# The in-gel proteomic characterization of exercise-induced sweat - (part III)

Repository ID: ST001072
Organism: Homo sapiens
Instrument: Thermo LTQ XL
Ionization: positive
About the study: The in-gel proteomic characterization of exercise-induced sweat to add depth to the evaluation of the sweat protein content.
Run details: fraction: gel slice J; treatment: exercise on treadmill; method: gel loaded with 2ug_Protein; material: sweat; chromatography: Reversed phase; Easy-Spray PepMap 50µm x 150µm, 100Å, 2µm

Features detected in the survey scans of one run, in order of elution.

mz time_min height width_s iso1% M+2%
1068.797 12.80 8.3e3 82 - -
548.883 12.80 8.2e3 112 - -
986.797 12.80 7.6e3 75 - -
900.734 12.80 7.5e3 185 - -
1108.710 12.80 7.4e3 112 - -
1364.682 12.80 7.2e3 89 - -
584.832 12.80 7.2e3 155 - -
442.925 12.80 6.8e3 112 - -
969.853 12.80 6.8e3 60 - -
684.855 12.80 6.7e3 104 - -
524.898 12.80 6.3e3 156 - -
590.849 12.80 6.1e3 112 - -
1028.743 12.80 5.6e3 67 - -
582.888 12.80 5.5e3 112 - -
998.748 12.80 5.3e3 45 - -
966.794 12.80 5.3e3 112 - -
896.750 12.80 5.0e3 89 - -
1047.753 12.80 4.7e3 96 - -
822.816 12.80 4.0e3 67 - -
748.785 12.92 2.1e4 134 - -
984.768 12.92 1.7e4 119 - -
974.803 12.92 1.6e4 104 - -
816.839 12.92 1.6e4 119 - -
718.832 12.92 1.5e4 148 - -
594.923 12.92 1.3e4 119 - -
852.808 12.92 1.2e4 119 - -
844.811 12.92 1.1e4 112 - -
870.815 12.92 1.1e4 97 - -
567.890 12.92 9.0e3 163 - -
1026.752 12.92 8.8e3 111 - -
599.840 12.92 8.7e3 127 - -
1125.730 12.92 7.9e3 97 - -
1105.772 12.92 7.4e3 59 - -
666.853 12.92 7.0e3 111 - -
448.910 12.92 6.9e3 127 - -
705.800 12.92 6.6e3 208 - -
982.770 12.92 6.5e3 104 - -
1088.790 12.92 6.5e3 74 - -
1102.772 12.92 6.4e3 97 - -
627.820 12.92 6.2e3 173 - -
825.825 12.92 5.9e3 52 - -
849.848 12.92 5.7e3 75 - -
1244.677 12.92 5.5e3 67 - -
651.863 12.92 5.3e3 103 - -
738.812 12.92 5.2e3 59 - -
904.751 12.92 4.1e3 59 - -
522.851 12.92 4.0e3 52 - -
544.892 13.05 3.6e4 163 17 -
842.775 13.05 2.0e4 134 - -
582.859 13.05 1.9e4 163 - -
946.798 13.05 1.6e4 112 35 -
890.778 13.05 1.3e4 147 - -
980.785 13.05 1.2e4 142 - -
868.780 13.05 1.0e4 82 - -
624.845 13.05 9.6e3 127 - -
620.827 13.05 9.5e3 142 - -
750.784 13.05 8.5e3 155 - -
1218.748 13.05 7.8e3 52 - -
1120.740 13.05 7.3e3 104 - -
530.878 13.05 7.1e3 185 - -
658.839 13.05 6.6e3 170 - -
840.768 13.05 4.4e3 59 - -
512.870 13.05 4.2e3 133 - -
820.834 13.05 3.8e3 105 - -
570.865 13.05 3.7e3 67 - -
593.155 13.05 3.7e3 59 - -
618.828 13.17 3.3e4 162 - -
848.793 13.17 2.2e4 155 - -
754.803 13.17 2.1e4 148 - -
724.809 13.17 1.8e4 156 - -
1092.734 13.17 1.6e4 104 - -
509.872 13.17 1.3e4 222 - -
827.807 13.17 1.1e4 163 - -
883.800 13.17 1.0e4 192 - -
698.828 13.17 9.3e3 134 - -
846.791 13.17 9.2e3 127 - -
964.900 13.17 8.5e3 200 - -
1082.772 13.17 8.2e3 127 - -
573.865 13.17 7.1e3 163 - -
1036.709 13.17 6.8e3 74 - -
820.786 13.17 6.3e3 104 - -
732.805 13.17 5.7e3 59 - -
713.819 13.17 5.2e3 52 - -
964.806 13.17 5.1e3 97 - -
1084.764 13.17 4.0e3 90 - -
576.842 13.29 4.7e4 230 - -
645.847 13.29 1.5e4 140 - -
376.898 13.29 1.3e4 229 - -
781.821 13.29 1.0e4 119 - -
689.827 13.29 1.0e4 255 - -
709.839 13.29 7.7e3 134 - -
892.773 13.29 7.0e3 74 - -
642.869 13.29 6.7e3 127 - -
926.767 13.29 6.7e3 89 - -
569.824 13.29 6.4e3 155 - -
457.870 13.29 6.1e3 147 - -
452.900 13.29 5.3e3 119 - -
448.846 13.29 4.8e3 148 - -
542.808 13.29 4.6e3 52 - -
642.828 13.29 4.5e3 125 - -
702.861 13.41 4.9e4 142 - -
482.853 13.41 3.0e4 200 - -
394.903 13.41 1.6e4 215 - -
723.800 13.41 1.2e4 162 - -
859.771 13.41 9.5e3 208 - -
488.870 13.41 9.2e3 148 - -
557.828 13.41 8.1e3 207 - -
442.829 13.41 6.7e3 267 - -
807.798 13.41 6.7e3 185 - -
408.880 13.41 6.6e3 215 - -
714.777 13.41 5.7e3 125 - -
592.817 13.41 5.2e3 97 - -
723.762 13.41 4.2e3 37 - -
612.811 13.54 2.1e4 119 - -
860.782 13.54 1.0e4 170 - -
498.826 13.54 8.8e3 267 - -
911.776 13.54 7.6e3 104 - -
1014.718 13.54 6.2e3 104 - -
544.855 13.66 7.4e3 51 - -
770.775 13.66 6.5e3 192 - -
937.752 13.66 6.0e3 125 - -
546.886 13.66 4.2e3 67 - -
535.847 13.79 1.6e4 140 - -
352.897 13.79 1.2e4 170 - -
701.883 13.79 6.2e3 207 - -
709.814 13.79 5.4e3 66 - -
662.855 13.79 4.8e3 51 - -
515.890 13.91 9.2e3 177 - -
517.842 13.91 6.6e3 207 - -
683.815 13.91 6.0e3 88 - -
542.864 13.91 5.8e3 215 - -
696.929 13.91 5.2e3 58 - -
783.775 13.91 5.0e3 43 - -
476.836 13.91 4.2e3 52 - -
703.882 13.91 4.1e3 73 - -
373.898 14.04 1.3e4 274 - -
744.361 14.04 1.3e4 132 - -
359.702 14.04 6.7e3 81 - -
825.799 14.04 6.3e3 103 - -
574.841 14.04 6.2e3 73 - -
378.674 14.16 1.3e4 73 38 -
671.823 14.16 1.0e4 147 - -
665.805 14.16 9.4e3 207 - -
845.787 14.16 6.5e3 80 - -
615.827 14.16 5.5e3 229 - -
875.744 14.16 4.4e3 178 - -
370.692 14.26 2.7e4 81 33 -
439.865 14.26 1.0e4 162 - -
605.838 14.26 7.3e3 232 - -
741.380 14.26 6.9e3 51 - -
379.915 14.26 6.8e3 222 - -
628.856 14.26 5.2e3 110 - -
718.395 14.39 3.1e4 103 34 -
367.684 14.39 2.2e4 81 34 -
628.783 14.39 1.4e4 162 - -
796.205 14.39 1.2e4 110 - -
734.360 14.39 9.9e3 95 - -
497.317 14.39 9.5e3 95 - -
555.837 14.39 6.8e3 207 - -
562.293 14.39 4.1e3 51 - -
801.779 14.51 1.2e4 185 - -
362.852 14.51 6.1e3 259 - -
490.053 14.51 4.3e3 59 - -
400.265 14.51 4.3e3 80 - -
696.413 14.63 7.5e4 95 35 7
740.377 14.63 2.0e4 73 - -
381.683 14.63 1.1e4 81 - -
434.904 14.63 4.6e3 125 - -
416.899 14.76 9.0e3 244 - -
521.865 14.76 4.9e3 82 - -
385.912 14.76 4.3e3 74 - -
660.231 14.88 2.8e4 118 - -
654.213 14.88 1.1e4 111 - -
754.343 14.88 8.1e3 95 - -
926.164 14.88 8.1e3 97 - -
491.923 14.88 4.9e3 132 - -
584.835 14.88 3.9e3 60 - -
376.884 15.00 6.4e3 290 - -
572.940 15.00 6.1e3 126 - -
768.205 15.00 4.6e3 37 - -
480.892 15.00 4.1e3 67 - -
710.379 15.13 4.1e4 96 34 -
732.361 15.13 2.0e4 89 45 -
748.325 15.13 1.3e4 82 - -
562.246 15.13 9.6e3 89 - -
682.211 15.13 6.5e3 117 - -
579.120 15.13 4.1e3 45 - -
440.910 15.13 3.6e3 52 - -
688.396 15.25 5.3e4 104 30 -
638.248 15.25 4.5e4 132 22 -
661.233 15.25 9.2e3 111 - -
790.188 15.25 9.1e3 82 - -
725.393 15.25 7.9e3 82 - -
676.195 15.25 7.2e3 97 - -
438.242 15.25 6.1e3 74 - -
616.266 15.38 1.6e5 126 30 5
416.260 15.38 1.1e4 97 - -
747.375 15.38 5.8e3 82 - -
358.065 15.38 4.9e3 67 - -
421.001 15.50 1.1e4 132 - -
